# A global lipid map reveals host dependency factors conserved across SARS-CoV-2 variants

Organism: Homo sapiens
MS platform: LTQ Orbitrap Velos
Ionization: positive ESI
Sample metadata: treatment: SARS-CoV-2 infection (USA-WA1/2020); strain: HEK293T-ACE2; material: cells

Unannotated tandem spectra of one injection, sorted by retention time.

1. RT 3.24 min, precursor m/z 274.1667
(257.1571, 40),(256.1272, 100),(255.2695, 16),(246.2618, 15),(242.2499, 6),(241.2994, 6),(239.2920, 12),(238.2371, 12),(232.1987, 9),(229.1549, 12),(228.2246, 12),(215.9906, 14),(214.0219, 13),(208.1673, 9),(199.1239, 7),(192.0969, 18),(189.0795, 6),(176.1586, 8),(175.0063, 6),(174.0521, 13),(172.1916, 28),(170.0391, 12),(169.1895, 6),(147.1079, 23),(146.0287, 19),(132.0546, 6),(128.0483, 6),(116.0818, 6)

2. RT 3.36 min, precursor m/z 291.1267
(273.0755, 34),(259.0995, 41),(235.0251, 75),(217.0241, 100),(185.0023, 30)

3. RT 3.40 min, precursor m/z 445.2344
(436.7288, 10),(430.9373, 10),(429.0161, 20),(428.3722, 12),(427.3361, 100),(426.3625, 30),(415.2883, 15),(409.4389, 9),(401.3388, 21),(387.3548, 21),(373.7362, 9),(367.1979, 9),(360.3465, 14),(358.1850, 9),(357.4341, 17),(351.1959, 8),(343.3733, 10),(340.2490, 9),(332.3040, 9),(329.2783, 10),(325.3594, 18),(315.3035, 10),(295.2516, 10),(293.9795, 8),(293.1743, 15),(274.2376, 14),(247.0592, 10),(115.9918, 9)

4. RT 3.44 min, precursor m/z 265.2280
(220.1298, 36),(192.1115, 100),(183.0916, 7),(177.1123, 22),(176.0890, 58)

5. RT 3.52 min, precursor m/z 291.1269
(273.0708, 11),(259.0417, 100),(216.9736, 44),(184.9594, 6),(157.0836, 10)

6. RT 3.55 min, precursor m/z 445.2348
(436.8383, 16),(428.4319, 60),(427.2355, 90),(417.2881, 30),(412.0789, 13),(401.2894, 15),(387.1369, 100),(385.9805, 13),(385.3754, 21),(382.3551, 21),(363.2773, 48),(359.2829, 27),(358.2777, 40),(347.3609, 33),(345.3215, 34),(342.8709, 18),(339.3926, 54),(333.0233, 20),(326.1951, 19),(325.1455, 19),(312.3208, 19),(281.1628, 24),(236.0454, 12),(217.2543, 33),(208.0584, 20),(202.9753, 12),(173.1150, 38),(113.1486, 25)

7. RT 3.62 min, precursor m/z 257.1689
(240.1980, 12),(239.2728, 100),(230.0692, 73),(229.1867, 10),(225.0042, 14),(219.1421, 6),(214.8677, 12),(197.2414, 9),(195.1308, 68),(194.1210, 18),(189.1340, 7),(179.1549, 7),(175.0573, 28),(174.1158, 5),(169.1631, 6),(165.2040, 6),(153.0713, 26),(139.0663, 7),(135.0845, 27),(133.0723, 7),(128.9097, 20),(100.1166, 14),(93.0830, 4)

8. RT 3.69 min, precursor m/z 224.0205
(207.1448, 12),(206.2167, 14),(205.2527, 11),(196.1275, 5),(182.0626, 9),(177.9642, 100),(177.1557, 16),(167.9238, 5),(162.1118, 5),(142.0785, 7),(116.0322, 8),(108.9899, 4),(105.0712, 13),(102.0000, 4),(81.0443, 5)

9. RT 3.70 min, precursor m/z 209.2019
(192.1357, 6),(191.1585, 100),(181.1666, 25),(177.2205, 11),(167.0561, 6),(165.1333, 13),(163.1242, 16),(153.1221, 19),(151.1743, 17),(149.1409, 20),(139.1452, 5),(135.1404, 7),(133.0545, 9),(123.0924, 14),(118.9360, 5),(103.0854, 13)

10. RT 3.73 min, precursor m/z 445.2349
(436.9370, 24),(428.2482, 25),(427.3598, 87),(426.2686, 19),(415.1078, 8),(413.1975, 15),(409.1458, 9),(400.6874, 6),(399.4546, 9),(389.2889, 6),(387.2509, 100),(386.1581, 8),(383.1343, 6),(382.3126, 21),(375.1970, 6),(363.3608, 7),(361.2236, 13),(360.2059, 28),(359.1864, 5),(351.2309, 14),(339.1604, 34),(333.1675, 18),(331.0261, 10),(315.0415, 8),(301.0822, 11),(279.2856, 6),(278.0740, 7),(108.0298, 6)

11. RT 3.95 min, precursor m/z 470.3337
(453.2967, 100),(452.6741, 11),(171.0813, 15)

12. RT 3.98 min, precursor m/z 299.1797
(282.2322, 5),(281.2431, 49),(270.9590, 5),(263.1186, 6),(253.1463, 100),(243.1889, 5),(239.1848, 6),(225.1306, 4),(216.9893, 40),(211.2228, 7),(197.1451, 4),(159.1349, 13),(134.9534, 6)
